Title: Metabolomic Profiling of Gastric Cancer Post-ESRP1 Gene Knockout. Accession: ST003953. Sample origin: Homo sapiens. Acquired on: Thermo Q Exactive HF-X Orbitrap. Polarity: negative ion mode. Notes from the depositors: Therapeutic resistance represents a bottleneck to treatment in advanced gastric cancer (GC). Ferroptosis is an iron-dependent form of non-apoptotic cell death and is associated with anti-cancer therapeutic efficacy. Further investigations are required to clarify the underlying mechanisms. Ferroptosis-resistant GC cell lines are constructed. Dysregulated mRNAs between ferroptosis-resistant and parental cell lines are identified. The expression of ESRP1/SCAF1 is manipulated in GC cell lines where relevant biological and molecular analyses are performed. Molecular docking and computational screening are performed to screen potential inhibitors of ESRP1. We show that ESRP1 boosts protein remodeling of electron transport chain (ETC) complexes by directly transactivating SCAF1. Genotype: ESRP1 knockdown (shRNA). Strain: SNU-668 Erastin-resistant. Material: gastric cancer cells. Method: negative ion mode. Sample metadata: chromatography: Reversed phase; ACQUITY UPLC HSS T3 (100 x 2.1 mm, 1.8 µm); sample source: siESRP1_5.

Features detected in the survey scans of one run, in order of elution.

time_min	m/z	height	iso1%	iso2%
7.22	108.9009	9.0e6	-	-
7.22	116.9198	7.5e6	-	-
7.23	205.8391	7.7e6	-	-
7.23	187.8603	4.3e6	-	-
7.25	112.9846	5.9e6	-	-
7.26	80.9738	4.2e7	2	42
7.27	94.9240	2.9e7	-	-
7.27	96.9210	5.0e6	-	-
7.28	119.9460	4.5e7	-	-
7.28	92.9269	4.2e7	-	-
7.28	80.9738	4.0e7	2	44
7.29	108.9009	1.3e7	-	-
7.29	110.8979	8.6e6	-	-
7.29	162.9390	4.9e6	-	-
7.30	135.9200	6.9e6	-	-
7.31	78.9178	7.5e6	-	-
7.32	197.8073	3.9e8	2	47
7.32	195.8103	3.0e8	2	1
7.32	201.8014	3.9e7	-	-
7.32	193.8149	2.0e7	-	-
7.32	80.9157	1.1e7	-	-
7.32	241.7576	1.0e7	-	-
7.32	296.9101	6.4e6	20	51
7.32	243.7549	6.0e6	-	-
7.32	124.9830	5.5e6	-	-
7.32	239.7600	5.5e6	-	-
7.33	209.9485	7.4e8	12	14
7.33	91.0026	1.5e7	-	-
7.33	207.8107	9.1e6	-	-
7.33	211.8050	5.1e6	-	-
7.33	173.8418	4.4e6	-	-
7.34	172.8416	4.0e7	-	-
7.34	174.8388	3.9e7	-	-
7.34	155.8647	3.3e7	-	-
7.34	176.8358	1.5e7	-	-
7.34	156.8649	4.7e6	-	-
7.34	226.8792	4.6e6	-	-
7.34	175.8390	4.6e6	-	-
7.34	153.8677	5.7e7	-	-
7.34	303.8715	2.5e7	22	94
7.34	307.8658	6.9e6	-	-
7.34	290.8758	6.9e6	-	-
7.34	157.8618	5.9e6	-	-
7.34	313.9004	5.7e6	28	48
7.34	154.8679	5.7e6	-	-
7.34	228.8771	5.2e6	-	-
7.34	282.8550	4.7e6	-	-
7.35	182.9294	4.0e8	13	45
7.35	278.8497	6.4e7	24	48
7.35	276.8526	5.1e7	24	-
7.35	160.8411	4.6e7	-	-
7.35	162.8382	4.5e7	-	-
7.35	286.8814	1.9e7	26	89
7.35	186.9240	1.9e7	-	-
7.35	192.9582	1.5e7	12	16
7.35	164.8353	1.4e7	-	-
7.35	282.8442	7.8e6	-	-
7.35	370.7750	5.2e6	-	-
7.35	158.8459	3.9e6	-	-
7.35	201.8577	3.9e6	-	-
7.36	152.9721	9.3e6	13	72
7.36	372.7721	8.9e6	32	76
7.36	94.9300	5.3e6	-	-
7.36	161.9019	4.6e6	-	-
7.37	128.8911	1.8e8	13	-
7.37	261.8596	5.1e7	25	-
7.37	259.8625	4.6e7	25	-
7.37	327.7872	6.9e6	-	-
7.37	265.8541	6.6e6	15	-
7.37	329.7843	6.2e6	30	-
7.37	406.7169	5.1e6	-	-
7.37	325.7900	3.9e6	-	-
7.38	155.9103	2.2e8	-	-
7.38	249.8336	8.9e7	27	-
7.38	159.9046	4.1e7	-	-
7.38	298.7712	1.2e7	-	-
7.38	338.7918	6.8e6	38	80
7.38	306.7599	6.4e6	-	-
7.38	299.7720	4.8e6	-	-
7.38	326.7660	4.3e6	-	-
7.38	224.8116	2.6e8	24	80
7.38	130.8882	2.1e8	12	41
7.38	138.9200	1.5e8	1	74
7.38	222.8145	1.4e8	25	-
7.38	251.8307	1.4e8	24	62
7.38	228.8058	8.9e7	20	26
7.38	320.7314	5.2e7	32	67
7.38	318.7343	4.3e7	35	-
7.38	255.8250	3.1e7	16	20
7.38	300.7683	3.1e7	34	99
7.38	129.8919	2.8e7	4	91
7.38	139.9208	2.1e7	5	72
7.38	110.9250	1.9e7	12	65
7.38	304.7626	1.7e7	-	-
7.38	134.8826	1.7e7	7	7
7.38	345.7533	1.6e7	34	104
7.38	324.7258	1.5e7	33	31
7.38	312.7943	1.4e7	-	-
7.38	303.7663	1.1e7	-	-
7.38	349.7475	1.0e7	29	46
7.38	332.7575	9.1e6	20	27
7.38	343.7561	8.2e6	-	-
7.38	424.6829	7.8e6	-	-
7.38	348.7511	7.4e6	-	-
7.38	426.6797	6.7e6	-	-
7.38	305.7633	6.5e6	-	-
7.38	317.7381	5.9e6	-	-
7.38	436.7088	5.6e6	27	40
7.38	311.7981	5.5e6	-	-
7.38	404.7195	4.7e6	-	-
7.38	434.7115	4.7e6	-	-
7.38	115.9196	4.6e6	-	-
7.38	425.6839	4.2e6	-	-
7.38	396.6879	3.8e6	-	-
7.39	142.9143	2.9e7	9	9
7.39	263.8568	2.4e7	21	-
7.39	316.7372	1.6e7	-	-
7.39	328.7632	1.0e7	36	107
7.39	422.6858	6.4e6	44	-
7.39	432.7143	4.9e6	-	-
7.40	234.8405	1.7e8	25	66
7.40	232.8433	1.1e8	26	-
7.40	238.8347	3.9e7	18	18
7.41	157.9074	1.7e8	12	-
7.41	156.9110	3.1e7	5	70
7.41	91.0026	2.3e7	-	-
7.41	310.7972	1.5e7	-	-
7.41	308.8000	7.4e6	-	-
7.41	314.7915	5.9e6	-	-
7.41	313.7951	4.4e6	-	-
7.42	348.8207	1.2e7	36	78
7.42	444.7403	9.7e6	46	73
7.42	442.7433	9.0e6	-	-
7.42	452.7721	8.7e6	-	-
7.42	346.8236	6.2e6	-	-
7.42	453.7731	5.0e6	-	-
7.42	443.7441	4.5e6	-	-
7.42	440.7461	4.4e6	-	-
7.42	320.8259	4.3e6	36	84
7.42	244.8694	1.5e8	22	49
7.42	242.8722	1.2e8	25	-
7.42	269.8913	3.1e7	28	90
7.42	248.8637	1.5e7	17	13
7.42	358.8496	1.4e7	34	57
7.42	356.8525	1.0e7	37	-
7.42	462.8010	9.9e6	-	-
7.42	273.8857	9.1e6	15	13
7.42	454.7695	8.5e6	42	55
7.42	464.7979	7.9e6	-	-
7.42	460.8037	5.8e6	-	-
7.42	463.8017	5.1e6	-	-
7.42	450.7751	4.2e6	-	-
7.42	568.7502	4.1e6	39	55
7.42	296.9101	4.0e6	27	-
7.42	465.7987	4.0e6	-	-
7.42	466.7952	3.9e6	29	33
7.43	165.9391	2.2e7	14	44
7.43	366.8811	2.0e7	-	-
7.43	472.8296	9.3e6	-	-
7.43	470.8322	6.7e6	-	-
7.43	474.8269	5.9e6	50	39
7.43	586.8101	5.8e6	60	67
7.43	473.8306	5.4e6	-	-
7.43	576.7817	4.4e6	57	84
7.44	252.9012	1.4e8	26	89
7.44	148.9489	9.3e7	2	46
7.44	262.9300	8.1e7	26	56
7.44	272.9588	4.2e7	29	29
7.44	256.8955	4.0e7	17	16
7.44	279.9200	3.4e7	24	58
7.44	368.8781	2.2e7	34	34
7.44	376.9100	2.1e7	37	73
7.44	386.9388	1.4e7	42	36
7.44	149.9495	1.3e7	11	30
7.44	159.9782	1.2e7	14	-
7.44	482.8585	8.9e6	47	53
7.44	367.8821	8.7e6	-	-
7.44	266.9245	7.8e6	12	-
7.44	120.9538	7.5e6	14	48
7.44	224.9059	7.5e6	25	93
7.44	480.8612	7.2e6	-	-
7.44	234.9348	6.7e6	18	53
7.44	289.9489	6.6e6	28	27
7.44	490.8900	6.2e6	-	-
7.44	481.8624	5.2e6	-	-
7.44	491.8910	4.3e6	-	-
7.44	380.9040	3.8e6	21	-
7.45	158.9777	1.0e8	2	14
7.45	130.9826	7.4e6	13	14
7.45	175.9680	6.8e6	10	14
7.45	492.8875	6.4e6	47	27
7.45	152.9434	4.7e6	-	-
7.46	166.8350	7.8e6	-	-
7.46	161.8415	5.9e6	-	-
7.46	163.8388	4.4e6	-	-
7.47	164.8386	2.1e7	-	-
7.47	162.8417	2.1e7	-	-
7.47	168.8313	4.3e6	-	-
7.49	170.8324	1.2e7	7	59
7.49	168.8354	8.2e6	-	-
7.49	160.8412	9.8e7	-	-
7.49	162.8382	9.2e7	-	-
7.49	234.8404	4.9e7	24	62
7.49	232.8433	3.2e7	25	-
7.49	164.8353	2.7e7	-	-
7.49	238.8347	1.1e7	-	-
7.49	158.8458	6.9e6	-	-
7.49	310.7972	5.4e6	34	84
7.50	91.0026	4.5e7	-	-
7.51	261.8596	7.9e6	30	46
7.51	259.8625	6.9e6	-	-
7.51	300.7683	4.7e6	33	90
7.51	134.8826	4.6e6	-	-
7.52	224.8115	1.5e7	26	81
7.52	228.8058	5.3e6	23	-
7.52	318.7343	4.8e6	-	-
7.53	222.8144	8.6e6	26	5
7.53	320.7314	5.1e6	35	73
7.53	94.9240	4.5e6	-	-
7.54	182.9294	5.0e7	13	46
7.55	155.8647	1.0e7	-	-
7.55	134.8937	8.8e6	-	-
7.56	89.0233	1.0e7	-	-
7.58	153.8676	1.7e7	-	-
7.58	92.9269	6.4e6	-	-
7.59	209.9485	2.3e7	13	15
7.59	89.0233	1.2e7	-	-
7.60	172.8416	5.1e6	-	-
7.61	174.8387	4.6e6	-	-
7.65	91.0026	5.2e7	-	-
7.72	91.0026	5.0e7	-	-
7.72	92.9269	5.3e6	-	-
7.75	91.0026	4.6e7	-	-
7.77	92.9269	5.6e6	-	-
7.78	91.0026	4.3e7	-	-
7.81	80.9738	4.9e6	-	-
7.84	91.0026	5.0e7	-	-
7.90	96.9590	3.9e6	-	-
7.92	92.9269	4.7e6	-	-
7.94	80.9738	4.4e6	-	-
7.97	92.9269	4.7e6	-	-
